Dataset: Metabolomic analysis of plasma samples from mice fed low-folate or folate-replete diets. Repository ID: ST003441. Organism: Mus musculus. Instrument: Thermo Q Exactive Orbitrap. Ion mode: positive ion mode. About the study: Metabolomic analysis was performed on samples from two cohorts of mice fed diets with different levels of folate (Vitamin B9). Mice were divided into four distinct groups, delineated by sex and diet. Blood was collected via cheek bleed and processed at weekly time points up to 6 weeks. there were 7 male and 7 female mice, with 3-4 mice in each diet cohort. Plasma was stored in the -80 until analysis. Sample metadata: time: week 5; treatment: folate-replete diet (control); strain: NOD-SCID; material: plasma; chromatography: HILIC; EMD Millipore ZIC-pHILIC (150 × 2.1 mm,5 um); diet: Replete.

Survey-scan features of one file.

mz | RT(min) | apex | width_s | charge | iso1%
204.134 | 9.56 | 7.7e5 | 21 | - | -
146.980 | 9.58 | 1.5e6 | 114 | - | -
104.071 | 9.62 | 9.8e5 | 22 | - | -
227.114 | 9.64 | 1.2e6 | 13 | - | -
203.053 | 9.64 | 1.2e6 | 17 | - | -
219.098 | 9.72 | 2.5e6 | 11 | 1 | 10
899.418 | 9.74 | 8.3e5 | 19 | 1 | 22
250.051 | 9.76 | 2.4e6 | 21 | 1 | 7
399.144 | 9.76 | 7.9e5 | 14 | 1 | 23
106.050 | 9.78 | 4.8e6 | 11 | 1 | 3
599.615 | 9.78 | 1.3e6 | 20 | 3 | 90
118.061 | 9.80 | 5.7e6 | 11 | 1 | 4
898.917 | 9.80 | 1.1e6 | 17 | 1 | 47
110.057 | 9.80 | 1.0e6 | 12 | - | -
148.061 | 9.90 | 6.7e6 | 11 | 1 | 5
154.074 | 9.90 | 5.2e6 | 11 | - | -
136.064 | 9.90 | 1.8e6 | 11 | - | -
70.065 | 9.92 | 8.3e5 | 13 | - | -
159.077 | 9.94 | 8.1e7 | 13 | 1 | 7
176.103 | 9.94 | 6.1e7 | 13 | 1 | 7
198.085 | 9.94 | 2.3e7 | 14 | 1 | 6
113.071 | 9.94 | 4.1e6 | 13 | 1 | 6
214.059 | 9.94 | 3.0e6 | 14 | 1 | 8
116.071 | 9.94 | 1.3e6 | 17 | - | -
220.067 | 9.94 | 1.2e6 | 12 | - | -
115.087 | 9.94 | 1.2e6 | 13 | - | -
184.073 | 9.96 | 3.9e6 | 21 | 1 | 6
249.108 | 9.96 | 1.0e6 | 12 | - | -
114.055 | 9.96 | 8.0e5 | 13 | - | -
144.066 | 10.06 | 2.9e6 | 11 | 1 | 6
162.076 | 10.08 | 5.7e6 | 11 | 1 | 7
139.055 | 10.10 | 1.3e6 | 11 | - | -
104.107 | 10.26 | 1.6e7 | 6 | - | -
286.151 | 10.26 | 1.9e6 | 12 | 1 | 13
276.119 | 10.32 | 1.2e7 | 10 | 1 | 10
298.101 | 10.32 | 1.7e6 | 10 | 1 | 11
212.043 | 10.34 | 1.5e6 | 11 | - | -
104.107 | 10.36 | 2.4e7 | 12 | 1 | 5
205.082 | 10.36 | 2.7e6 | 10 | 1 | 8
192.033 | 10.36 | 1.3e6 | 13 | - | -
305.145 | 10.37 | 1.9e6 | 10 | 1 | 13
250.051 | 10.49 | 2.1e6 | 43 | 1 | 9
235.092 | 10.61 | 1.5e6 | 11 | - | -
241.031 | 10.63 | 2.0e6 | 13 | - | -
262.140 | 10.63 | 1.6e6 | 11 | - | -
263.013 | 10.63 | 8.2e5 | 12 | - | -
245.038 | 10.67 | 7.4e5 | 15 | - | -
190.993 | 10.71 | 7.8e5 | 11 | - | -
276.155 | 10.77 | 3.4e6 | 12 | 1 | 12
798.928 | 11.08 | 9.0e5 | 7 | - | -
337.171 | 11.16 | 1.5e6 | 13 | - | -
755.687 | 11.22 | 7.9e5 | 21 | - | -
309.165 | 11.24 | 9.5e5 | 13 | - | -
295.150 | 11.24 | 7.9e5 | 12 | - | -
776.650 | 11.28 | 7.6e5 | 8 | - | -
735.775 | 11.32 | 1.1e6 | 11 | - | -
755.659 | 11.32 | 1.1e6 | 15 | - | -
205.118 | 11.32 | 7.6e5 | 11 | - | -
798.812 | 11.38 | 8.0e5 | 7 | - | -
254.161 | 11.40 | 1.2e6 | 24 | - | -
203.150 | 11.48 | 3.5e6 | 15 | 1 | 9
798.640 | 11.52 | 9.5e5 | 8 | - | -
430.099 | 11.54 | 7.8e5 | 12 | - | -
427.095 | 11.56 | 3.1e6 | 12 | 1 | 14
370.073 | 11.64 | 9.2e5 | 12 | - | -
304.161 | 11.68 | 4.4e6 | 11 | 1 | 11
276.155 | 11.70 | 3.5e6 | 12 | 1 | 11
157.170 | 11.99 | 3.8e6 | 70 | - | -
250.051 | 12.15 | 9.3e5 | 51 | - | -
189.160 | 12.25 | 1.1e6 | 18 | - | -
142.939 | 12.31 | 7.8e5 | 18 | - | -
215.016 | 12.51 | 6.4e6 | 8 | 1 | 6
191.139 | 12.55 | 7.1e6 | 13 | 1 | 9
160.076 | 12.55 | 1.3e6 | 34 | - | -
135.102 | 12.59 | 2.0e7 | 191 | - | -
133.097 | 12.63 | 7.6e6 | 11 | 1 | 5
116.071 | 12.63 | 6.8e6 | 19 | 1 | 5
115.087 | 12.63 | 1.8e6 | 19 | - | -
247.166 | 12.74 | 2.0e6 | 125 | - | -
161.129 | 12.90 | 2.3e6 | 16 | 1 | 9
234.077 | 13.02 | 2.9e6 | 50 | 1 | 9
147.113 | 13.67 | 2.3e7 | 23 | 1 | 0
130.086 | 13.67 | 1.9e7 | 23 | 1 | 7
84.081 | 13.67 | 1.9e6 | 19 | - | -
137.104 | 13.67 | 1.6e6 | 21 | - | -
191.077 | 13.67 | 1.5e6 | 24 | 1 | 9
148.116 | 13.67 | 1.5e6 | 21 | - | -
129.102 | 13.67 | 8.3e5 | 22 | - | -
73.065 | 13.69 | 2.3e6 | 22 | - | -
169.095 | 13.69 | 2.2e6 | 23 | - | -
155.127 | 13.69 | 2.0e6 | 21 | - | -
175.119 | 14.17 | 7.1e7 | 23 | 1 | 7
185.127 | 14.19 | 1.1e7 | 23 | - | -
197.101 | 14.19 | 1.3e6 | 20 | 1 | 7
158.092 | 14.19 | 1.2e6 | 22 | - | -
176.116 | 14.19 | 1.0e6 | 24 | - | -
130.098 | 14.19 | 9.2e5 | 22 | - | -
257.933 | 15.77 | 7.5e5 | 18 | - | -
73.065 | 16.17 | 2.3e6 | 132 | - | -
144.982 | 16.19 | 1.2e6 | 286 | - | -
213.098 | 16.54 | 2.9e6 | 163 | - | -
212.095 | 16.74 | 3.7e7 | 171 | - | -
73.065 | 16.74 | 2.4e6 | 27 | - | -
214.091 | 16.74 | 1.7e6 | 162 | - | -
250.051 | 17.32 | 2.2e6 | 129 | 1 | 8
128.954 | 17.36 | 2.5e6 | 45 | - | -
118.086 | 17.36 | 1.1e6 | 132 | - | -
172.133 | 17.36 | 7.5e5 | 178 | - | -
128.954 | 17.56 | 3.2e6 | 6 | - | -
118.086 | 17.65 | 1.1e6 | 85 | - | -
234.077 | 17.73 | 6.5e6 | 171 | - | -
117.091 | 17.84 | 1.6e6 | 28 | 1 | 7
135.102 | 17.88 | 2.2e7 | 291 | - | -
128.947 | 17.88 | 1.0e6 | 9 | - | -
73.065 | 17.90 | 2.5e6 | 73 | - | -
149.117 | 17.90 | 1.0e6 | 154 | - | -
530.829 | 17.94 | 1.2e6 | 17 | - | -
464.882 | 17.94 | 9.5e5 | 15 | - | -
128.953 | 17.96 | 1.9e8 | 19 | 1 | 1
274.910 | 17.96 | 3.3e7 | 15 | 1 | 2
168.946 | 17.96 | 1.2e7 | 17 | 1 | 1
157.084 | 17.96 | 6.0e6 | 22 | 1 | 7
446.846 | 17.96 | 5.8e6 | 15 | 1 | 5
318.900 | 17.96 | 3.1e6 | 15 | - | -
208.939 | 17.96 | 2.9e6 | 16 | - | -
402.882 | 17.96 | 2.7e6 | 15 | 1 | 5
213.146 | 17.96 | 2.5e6 | 22 | 1 | 13
424.864 | 17.96 | 2.2e6 | 15 | 1 | 7
296.918 | 17.96 | 1.7e6 | 15 | - | -
592.802 | 17.96 | 1.3e6 | 16 | 1 | 9
166.975 | 17.96 | 1.3e6 | 26 | - | -
658.774 | 17.96 | 1.3e6 | 23 | - | -
179.065 | 17.96 | 1.1e6 | 21 | - | -
592.828 | 17.96 | 1.0e6 | 17 | - | -
570.847 | 17.96 | 8.9e5 | 15 | - | -
171.099 | 17.96 | 8.0e5 | 23 | - | -
636.792 | 17.96 | 7.8e5 | 19 | - | -
234.918 | 17.98 | 3.7e7 | 16 | 1 | 3
340.882 | 17.98 | 1.5e7 | 15 | 1 | 4
552.811 | 17.98 | 3.0e6 | 17 | 1 | 7
314.902 | 17.98 | 2.0e6 | 15 | - | -
252.928 | 17.98 | 1.9e6 | 16 | - | -
354.895 | 17.98 | 7.4e5 | 15 | - | -
380.874 | 18.00 | 8.4e6 | 15 | 1 | 4
486.838 | 18.00 | 3.3e6 | 16 | 1 | 7
128.958 | 18.00 | 1.4e6 | 17 | - | -
358.892 | 18.00 | 1.4e6 | 15 | - | -
508.847 | 18.00 | 1.3e6 | 17 | - | -
614.810 | 18.00 | 9.5e5 | 16 | - | -
420.867 | 18.00 | 8.3e5 | 15 | - | -
128.992 | 18.00 | 7.7e5 | 14 | - | -
212.033 | 18.02 | 2.6e6 | 23 | - | -
128.957 | 18.02 | 1.3e6 | 15 | - | -
130.958 | 18.02 | 1.2e6 | 10 | - | -
486.864 | 18.02 | 9.7e5 | 16 | - | -
73.065 | 18.06 | 2.4e6 | 6 | 1 | 6
128.950 | 18.08 | 8.8e5 | 7 | - | -
73.065 | 18.15 | 2.4e6 | 6 | - | -
290.884 | 18.37 | 7.9e5 | 35 | - | -
144.928 | 18.39 | 5.0e6 | 18 | - | -
73.065 | 18.49 | 2.4e6 | 52 | - | -
243.981 | 18.49 | 9.3e5 | 23 | - | -
94.930 | 18.49 | 7.5e5 | 18 | - | -
252.049 | 18.49 | 7.5e5 | 57 | - | -
160.901 | 18.51 | 3.6e6 | 11 | - | -
176.875 | 18.51 | 1.4e6 | 18 | - | -
95.060 | 18.51 | 8.3e5 | 210 | - | -
102.055 | 18.53 | 7.6e5 | 415 | - | -
160.901 | 18.58 | 3.4e6 | 5 | - | -
250.051 | 18.62 | 9.3e6 | 56 | - | -
144.928 | 18.70 | 3.1e6 | 28 | - | -
128.954 | 18.96 | 2.8e6 | 6 | - | -
117.091 | 18.98 | 1.4e6 | 22 | - | -
118.086 | 18.98 | 1.2e6 | 17 | - | -
118.086 | 19.18 | 1.2e6 | 8 | - | -
95.060 | 19.18 | 8.9e5 | 34 | - | -
128.954 | 19.20 | 2.6e6 | 6 | - | -
73.065 | 19.22 | 2.4e6 | 46 | - | -
128.954 | 19.32 | 2.5e6 | 7 | - | -
144.982 | 19.32 | 9.9e5 | 6 | - | -
118.086 | 19.44 | 1.2e6 | 39 | - | -
117.091 | 19.54 | 1.6e6 | 42 | - | -
144.982 | 19.54 | 1.1e6 | 17 | - | -
95.060 | 19.69 | 9.4e5 | 33 | - | -
144.982 | 19.77 | 1.1e6 | 21 | 1 | 6
234.077 | 19.85 | 7.9e6 | 67 | 1 | 7
73.065 | 19.85 | 2.3e6 | 11 | - | -
101.060 | 19.95 | 7.4e5 | 67 | - | -
212.095 | 19.99 | 4.7e7 | 87 | 1 | 7
